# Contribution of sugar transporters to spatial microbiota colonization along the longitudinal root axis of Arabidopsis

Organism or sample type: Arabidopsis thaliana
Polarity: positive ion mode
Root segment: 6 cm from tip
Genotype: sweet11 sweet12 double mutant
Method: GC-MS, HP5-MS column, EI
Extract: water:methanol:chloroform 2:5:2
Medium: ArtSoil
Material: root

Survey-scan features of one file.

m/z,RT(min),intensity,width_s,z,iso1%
102.0,6.99,2.0e3,4,-,-
240.0,6.99,9.0e2,3,-,-
196.0,6.99,1.5e3,2,-,-
175.0,7.00,1.6e3,2,-,-
190.0,7.00,3.4e3,2,-,-
204.0,7.00,2.1e3,2,-,-
219.0,7.00,1.9e3,1,-,-
145.0,7.01,1.8e3,2,-,-
189.0,7.01,1.6e3,2,-,-
172.9,7.01,1.4e3,2,-,-
125.0,7.03,5.2e3,1,-,-
169.0,7.03,3.6e3,1,-,-
95.0,7.03,2.1e3,2,-,-
332.0,7.03,1.1e3,1,-,-
225.0,7.03,4.2e3,2,-,-
171.0,7.05,9.1e2,1,-,-
116.0,7.06,3.0e3,3,-,-
186.0,7.06,1.4e3,3,-,-
150.0,7.07,6.5e3,2,-,-
158.1,7.07,4.3e3,2,1,19
122.0,7.07,1.7e3,2,-,-
92.0,7.07,1.5e3,2,-,-
198.0,7.11,1.0e3,2,-,-
143.0,7.12,4.4e3,3,-,-
121.0,7.12,3.7e3,2,-,-
137.0,7.12,1.7e3,2,-,-
233.0,7.12,1.5e3,2,-,-
85.0,7.12,6.3e3,3,-,-
189.1,7.12,4.8e3,2,-,-
165.0,7.12,4.1e3,1,1,20
66.9,7.12,3.8e3,2,-,-
99.0,7.13,6.7e3,2,-,-
113.0,7.13,6.5e3,2,-,-
151.0,7.13,5.4e3,3,-,-
114.0,7.13,5.3e3,2,-,-
129.1,7.13,4.0e3,2,-,-
84.0,7.13,3.2e3,2,-,-
128.0,7.13,1.6e3,4,-,-
177.0,7.14,3.5e3,2,1,22
252.9,7.14,9.1e2,2,-,-
339.0,7.15,2.4e3,1,1,27
250.9,7.15,1.7e3,2,1,21
248.9,7.15,1.7e3,2,1,27
258.0,7.15,2.3e3,1,1,22
170.0,7.15,1.7e3,2,-,-
154.0,7.15,1.6e3,2,-,-
323.0,7.15,1.3e3,2,-,-
231.0,7.15,1.3e3,2,-,-
153.0,7.15,1.3e3,2,-,-
125.0,7.15,1.1e3,2,-,-
82.0,7.15,2.0e3,2,-,-
109.0,7.15,1.9e3,2,-,-
83.0,7.15,1.8e3,2,-,-
216.0,7.15,1.3e3,2,-,-
112.0,7.16,2.9e3,2,-,-
68.0,7.16,1.3e3,5,-,-
113.1,7.16,6.5e3,2,-,-
98.0,7.16,2.4e3,2,-,-
200.0,7.18,1.7e3,2,-,-
258.0,7.19,2.3e3,2,1,15
140.0,7.19,2.0e3,2,-,-
101.0,7.20,6.3e3,2,-,-
129.0,7.20,4.5e3,2,-,-
173.0,7.20,3.4e3,1,-,-
116.0,7.20,3.3e3,2,-,-
160.0,7.20,2.2e3,1,1,13
234.1,7.25,1.8e3,1,-,-
137.0,7.25,1.2e3,2,-,-
218.9,7.25,9.6e2,1,-,-
146.0,7.27,3.2e3,2,-,-
188.1,7.27,2.9e3,2,-,-
165.0,7.27,1.7e3,2,-,-
171.0,7.27,1.4e3,2,-,-
170.0,7.27,1.8e3,2,-,-
355.0,7.28,5.3e3,2,-,-
356.0,7.28,2.1e3,2,-,-
357.0,7.28,1.3e3,2,1,27
266.9,7.28,4.2e3,2,1,26
221.0,7.28,1.1e3,2,-,-
140.0,7.29,1.2e3,1,-,-
167.0,7.29,9.4e2,2,-,-
152.0,7.29,3.6e3,2,1,15
191.0,7.32,2.6e3,2,-,-
233.0,7.33,1.5e3,1,-,-
116.0,7.34,1.7e3,3,-,-
157.0,7.35,1.4e3,2,-,-
201.0,7.36,1.4e3,2,1,23
129.0,7.38,2.4e3,2,-,-
95.0,7.38,1.3e3,2,-,-
145.0,7.39,1.2e3,5,-,-
151.9,7.39,1.7e3,2,-,-
128.0,7.40,2.2e3,2,-,-
267.0,7.41,2.4e3,2,-,-
355.0,7.42,2.7e3,2,1,34
159.0,7.43,2.3e3,2,1,18
179.0,7.45,1.8e3,3,-,-
195.0,7.46,1.8e3,2,1,23
165.0,7.46,5.0e3,1,1,16
106.0,7.46,3.4e3,2,-,-
178.0,7.46,1.5e3,2,-,-
89.0,7.50,2.7e3,2,-,-
145.0,7.50,1.0e3,3,-,-
189.0,7.51,2.5e3,2,1,20
285.0,7.51,1.7e3,1,-,-
172.0,7.51,1.3e3,2,-,-
170.0,7.51,1.1e3,2,-,-
220.9,7.51,1.0e3,2,-,-
266.0,7.52,3.6e3,1,-,-
191.0,7.52,3.4e3,2,-,-
267.0,7.52,3.3e3,2,1,22
251.0,7.52,3.0e3,2,1,26
87.0,7.52,2.5e3,3,-,-
193.0,7.52,1.8e3,2,-,-
205.0,7.52,1.8e3,2,1,23
176.9,7.52,1.3e3,1,-,-
187.1,7.52,3.7e3,1,-,-
188.0,7.52,2.1e3,2,-,-
353.0,7.52,1.5e3,2,1,37
279.0,7.52,1.1e3,1,-,-
191.9,7.52,1.0e3,2,-,-
157.0,7.53,9.8e2,2,-,-
355.0,7.54,1.4e3,2,-,-
97.0,7.54,4.4e3,2,-,-
68.0,7.54,3.3e3,2,-,-
109.1,7.54,3.2e3,2,-,-
95.0,7.54,1.5e3,4,-,-
180.1,7.54,1.3e3,2,-,-
99.0,7.54,1.8e3,2,-,-
124.1,7.55,2.2e3,2,-,-
82.0,7.55,2.1e3,2,-,-
137.0,7.55,1.4e3,2,-,-
83.0,7.55,1.3e3,3,-,-
166.9,7.56,1.0e3,1,-,-
209.9,7.56,9.7e2,1,-,-
133.0,7.56,6.9e3,2,-,-
211.0,7.56,5.3e3,1,1,18
256.0,7.56,4.4e3,2,1,22
195.0,7.56,3.1e3,1,1,20
98.0,7.56,3.1e3,1,-,-
113.0,7.56,1.2e3,2,-,-
180.8,7.56,9.0e2,2,-,-
120.9,7.56,1.0e3,1,-,-
166.0,7.59,2.1e3,2,-,-
168.0,7.59,1.1e3,1,-,-
151.0,7.59,3.2e3,2,-,-
355.0,7.63,1.3e3,2,-,-
266.9,7.64,1.2e3,4,-,-
241.0,7.64,2.0e3,2,1,24
187.0,7.64,1.6e3,2,-,-
156.9,7.66,1.5e3,2,-,-
101.1,7.67,4.6e3,2,-,-
105.0,7.67,3.4e3,2,-,-
162.0,7.67,3.2e3,2,-,-
88.0,7.67,3.0e3,2,-,-
61.0,7.67,2.7e3,2,-,-
115.0,7.67,2.4e3,3,-,-
189.0,7.67,2.2e3,2,-,-
172.0,7.67,1.7e3,2,-,-
120.0,7.67,1.6e3,2,-,-
204.0,7.67,1.3e3,2,-,-
203.0,7.67,1.1e3,1,-,-
174.0,7.67,8.9e2,2,-,-
139.0,7.67,7.0e3,2,-,-
104.0,7.67,6.1e3,2,-,-
100.0,7.67,4.7e3,2,-,-
99.0,7.67,4.6e3,2,-,-
171.0,7.67,4.4e3,2,-,-
176.0,7.67,3.9e3,1,-,-
116.0,7.67,3.3e3,2,-,-
140.0,7.67,2.0e3,2,-,-
84.0,7.67,1.8e3,2,-,-
173.0,7.67,1.7e3,2,-,-
218.0,7.67,1.6e3,2,-,-
190.0,7.67,1.3e3,1,-,-
114.0,7.67,1.1e3,2,-,-
163.0,7.67,9.5e2,1,-,-
188.0,7.67,1.3e3,2,-,-
177.0,7.67,1.2e3,2,-,-
183.0,7.67,1.2e3,2,-,-
253.0,7.69,5.7e3,1,1,23
225.0,7.69,2.2e3,1,-,-
227.0,7.69,1.4e3,2,1,25
237.0,7.69,1.5e3,1,-,-
216.0,7.71,2.6e3,2,1,26
188.0,7.71,1.9e3,2,-,-
231.0,7.71,8.8e2,1,-,-
112.0,7.72,1.2e3,2,-,-
71.1,7.73,6.0e3,2,-,-
85.1,7.73,3.6e3,2,-,-
113.0,7.73,1.6e3,2,-,-
170.1,7.73,1.1e3,2,-,-
145.0,7.78,1.4e3,2,-,-
120.0,7.78,9.2e2,2,-,-
82.0,7.81,1.8e3,2,-,-
151.9,7.81,1.2e3,2,-,-
68.0,7.81,9.0e2,3,-,-
112.0,7.81,7.1e3,2,-,-
181.0,7.81,6.0e3,2,1,13
99.0,7.82,9.1e2,3,-,-
169.0,7.82,4.2e3,2,1,18
